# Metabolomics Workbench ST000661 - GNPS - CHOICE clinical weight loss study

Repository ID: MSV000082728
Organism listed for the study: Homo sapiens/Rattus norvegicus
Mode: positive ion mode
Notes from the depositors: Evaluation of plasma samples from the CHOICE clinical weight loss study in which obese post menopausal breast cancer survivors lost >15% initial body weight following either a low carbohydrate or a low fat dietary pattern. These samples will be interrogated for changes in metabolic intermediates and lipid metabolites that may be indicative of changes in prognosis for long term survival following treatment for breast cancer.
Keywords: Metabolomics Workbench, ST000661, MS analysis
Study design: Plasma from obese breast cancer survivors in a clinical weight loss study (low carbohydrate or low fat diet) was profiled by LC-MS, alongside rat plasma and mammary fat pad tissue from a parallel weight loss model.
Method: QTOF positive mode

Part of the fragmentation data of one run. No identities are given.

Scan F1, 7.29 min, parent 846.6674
788.616|1000; 184.073|175

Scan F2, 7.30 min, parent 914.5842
914.586|1000; 579.534|968; 720.552|567; 195.036|289; 184.074|34; 116.970|30

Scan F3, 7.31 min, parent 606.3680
279.115|1000; 280.118|872; 336.181|855; 335.177|628; 272.209|432; 223.052|377; 550.256|306; 271.206|299; 494.194|202; 224.055|200; 215.143|163; 297.126|161; 298.129|146; 604.398|140; 343.086|133; 216.147|131; 241.062|110; 344.090|105; 244.178|77; 243.174|69; 361.096|68; 214.168|65; 213.163|65; 438.130|65; 159.081|65; 362.102|62; 493.190|61; 57.074|55; 193.041|54; 305.034|51; 147.117|50; 400.153|49; 205.041|48; 549.252|47; 418.162|46; 147.021|44

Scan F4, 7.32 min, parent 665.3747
605.316|1000; 335.176|257; 665.369|166; 271.206|156; 279.113|153; 567.266|137; 623.333|124; 361.093|65; 223.058|62; 549.249|52; 215.143|50; 159.080|43; 297.122|40; 587.064|33; 549.266|31; 493.191|31

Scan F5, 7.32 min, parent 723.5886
582.544|1000; 580.536|237; 581.542|183

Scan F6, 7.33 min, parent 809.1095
184.074|1000; 749.578|194; 749.513|173; 785.644|155; 625.555|59; 584.568|57; 125.000|53; 774.597|44; 185.074|32

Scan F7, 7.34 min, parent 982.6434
788.614|1000; 982.641|294; 184.073|111

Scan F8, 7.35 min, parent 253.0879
195.036|1000; 116.968|659; 59.064|370; 253.091|78; 134.979|47; 114.951|35

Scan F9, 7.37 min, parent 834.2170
834.224|1000; 371.102|292; 355.069|219; 650.584|154; 445.122|94; 341.019|93; 429.090|91; 281.052|86; 774.578|78; 297.082|50; 774.551|48; 267.005|40; 223.062|36; 445.146|26; 831.584|25; 355.106|19; 650.509|18; 503.105|17; 207.045|17; 831.569|15; 774.505|14; 773.534|14; 299.071|12; 73.048|11; 371.139|10; 353.950|10; 650.528|9

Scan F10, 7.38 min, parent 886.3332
886.338|1000; 859.331|156; 692.242|35; 703.554|33; 59.064|33; 506.359|14; 801.281|13; 59.073|13; 679.559|8

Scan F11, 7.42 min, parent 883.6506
689.510|1000; 798.588|413; 825.656|239; 825.631|177; 689.579|113; 865.597|101; 806.662|98; 184.075|85; 593.561|84; 59.063|53

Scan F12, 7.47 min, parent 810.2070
616.178|1000; 810.207|957

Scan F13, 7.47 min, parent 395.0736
201.043|1000; 395.069|394; 232.987|110; 140.987|102; 98.942|71; 195.037|70; 148.891|70; 219.055|43

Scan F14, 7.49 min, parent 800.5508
184.073|1000; 800.553|768; 185.076|151; 757.514|117; 782.654|41; 659.551|34

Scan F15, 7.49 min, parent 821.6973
762.577|1000; 638.584|552

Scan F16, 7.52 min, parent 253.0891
195.036|1000; 116.968|763; 59.064|454; 253.088|65; 134.979|62; 114.953|53

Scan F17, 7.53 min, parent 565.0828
371.055|1000; 195.036|219; 329.009|132; 565.082|75; 310.999|50; 353.045|41; 268.949|36

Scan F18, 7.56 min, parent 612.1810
612.186|1000; 357.068|385; 313.277|235; 337.275|201; 355.066|148; 575.499|144; 356.076|139; 576.507|110; 221.087|85; 314.284|80; 223.083|80; 355.093|76; 576.526|72; 283.046|56; 610.538|50; 266.994|44; 338.280|37; 281.050|34; 221.093|20; 457.012|14; 373.100|13

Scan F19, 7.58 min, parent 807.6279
184.073|1000; 389.302|451; 748.569|426; 748.593|369; 666.588|289; 805.030|159; 748.619|153; 624.578|140; 418.346|114; 624.553|105; 417.346|86; 749.640|77; 666.599|72; 663.448|72; 749.621|57; 146.978|51; 185.078|48

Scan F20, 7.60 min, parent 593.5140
593.513|1000; 575.508|946; 313.277|731; 355.070|716; 337.275|382; 263.240|182; 281.048|126; 267.007|122; 95.089|97; 262.252|81; 121.100|41; 221.093|37

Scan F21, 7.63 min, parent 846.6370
846.634|1000; 788.673|135; 184.072|134; 787.554|84; 663.562|44; 788.617|42; 787.680|25; 824.653|20; 641.578|14; 601.518|12; 146.981|12; 787.592|11; 786.390|8; 844.013|6; 86.100|5

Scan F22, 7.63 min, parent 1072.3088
1072.307|1000; 371.101|441; 355.070|404; 445.120|331; 1037.271|312; 429.088|299; 503.108|159; 281.052|132; 341.018|121; 519.139|71; 577.125|49; 266.999|46; 297.082|35; 221.084|31; 415.037|31; 1068.901|27; 1021.239|27; 223.063|25; 815.213|21; 799.182|18; 593.156|16; 295.103|15

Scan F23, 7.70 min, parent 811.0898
751.580|1000; 184.074|712; 627.588|563; 617.183|287; 790.625|108; 616.176|102; 626.586|87; 790.659|64; 750.605|59; 808.018|51; 750.573|51

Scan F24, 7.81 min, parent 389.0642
195.036|1000; 116.969|317; 371.056|182; 389.066|50; 134.979|46

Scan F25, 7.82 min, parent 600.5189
600.510|1000; 355.281|725; 327.262|473; 116.967|211; 582.382|210; 195.032|183; 327.244|158; 523.491|150; 239.260|135; 383.319|128; 95.087|43

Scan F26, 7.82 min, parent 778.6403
778.641|1000; 743.626|183; 720.602|90; 481.394|81; 601.518|62; 479.381|61; 743.657|61; 637.555|56; 735.539|50; 262.254|45; 761.635|41; 387.284|36; 473.328|36; 221.055|33; 337.292|27; 491.336|25; 193.018|23; 184.073|20; 735.510|20; 603.527|18; 579.537|18; 505.340|17; 123.114|16; 479.367|16; 59.064|16; 369.353|14; 735.566|10; 601.533|9; 601.559|9

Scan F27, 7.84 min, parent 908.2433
908.239|1000; 371.101|212; 355.072|207; 445.121|140; 429.089|99; 341.015|53; 281.051|52; 297.082|29; 503.109|24; 266.999|23; 223.063|19; 519.139|15; 521.115|14; 447.098|7; 341.074|7

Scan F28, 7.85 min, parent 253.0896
195.035|1000; 116.969|821; 59.064|451; 253.088|105; 134.979|66

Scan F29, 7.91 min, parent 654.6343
654.633|1000; 636.632|569; 282.284|98; 300.288|96; 618.614|93; 318.303|53; 584.380|36; 264.270|32; 383.321|29; 59.068|28; 652.574|25; 60.082|17; 59.063|17

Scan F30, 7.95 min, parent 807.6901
807.693|1000; 748.618|187; 624.627|69; 388.291|46; 387.289|45; 666.598|41; 184.074|35; 421.325|27; 420.329|21; 805.203|15; 594.623|12; 805.123|11; 185.079|10; 388.319|6; 510.318|6; 361.278|6

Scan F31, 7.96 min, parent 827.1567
640.601|1000; 764.591|952; 827.162|555; 823.669|322; 184.072|83; 797.614|54; 600.606|53; 378.381|42; 823.725|38; 643.607|34; 767.609|33

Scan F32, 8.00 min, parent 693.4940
693.499|1000; 633.477|558; 321.211|389; 295.193|108; 377.238|68; 339.221|40; 320.204|36

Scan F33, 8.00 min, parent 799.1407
411.047|1000; 217.018|540; 605.076|392; 587.048|83; 393.033|81; 799.142|65; 355.069|53; 503.108|36; 781.081|31

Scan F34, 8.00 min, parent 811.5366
184.074|1000; 617.512|931; 217.019|515; 811.539|404; 793.673|361; 617.181|280; 631.622|198; 185.077|137; 262.253|74; 616.185|71; 752.581|56; 649.634|53; 630.615|53; 613.607|41; 263.259|39; 809.057|35

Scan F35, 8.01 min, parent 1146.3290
1146.327|1000; 1111.290|458; 371.102|421; 429.089|382; 445.121|382; 355.071|364; 503.108|192; 281.052|138; 341.018|129; 519.139|101; 577.127|51; 1095.258|50; 266.999|48; 221.084|43; 1142.690|43; 297.083|40; 651.145|38; 889.234|34; 415.037|32; 741.194|28; 223.064|27; 295.104|26; 873.203|23; 369.122|19; 593.160|18; 815.213|18; 667.175|15

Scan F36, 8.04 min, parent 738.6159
738.612|1000; 369.351|431; 465.358|211; 577.517|145; 549.486|143; 467.372|121; 703.573|106; 439.342|71; 493.388|63; 257.226|37; 370.357|34; 353.237|28; 605.535|27; 243.209|24; 437.333|23; 147.117|22; 370.165|22; 465.314|20; 721.580|20; 287.270|17; 217.195|16; 161.133|16; 299.205|15; 259.247|14; 317.210|14; 493.411|14; 720.526|13

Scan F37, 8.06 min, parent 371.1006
195.036|1000; 116.969|430; 355.070|275; 267.002|234; 329.009|225; 371.100|144; 268.949|119; 310.997|111; 353.043|75; 134.980|58; 184.856|53; 73.049|46; 281.052|30; 250.969|30

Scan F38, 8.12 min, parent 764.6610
491.373|1000; 575.503|713; 467.374|691; 579.534|436; 493.389|39; 263.235|36; 465.355|31

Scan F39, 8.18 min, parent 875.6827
875.676|1000; 817.709|751; 837.680|520; 845.663|247; 184.073|188; 778.614|173; 816.703|128; 576.505|102; 816.135|93; 556.344|75; 602.522|64; 650.639|49; 578.514|44; 845.698|38; 577.516|33; 529.846|33; 854.612|32; 654.605|30; 185.074|29; 575.505|23

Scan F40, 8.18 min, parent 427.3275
427.328|1000; 162.947|270; 418.322|197; 264.269|182; 222.031|63; 418.346|58; 161.137|48; 233.074|43; 232.994|43; 418.434|39; 82.082|17; 185.114|13
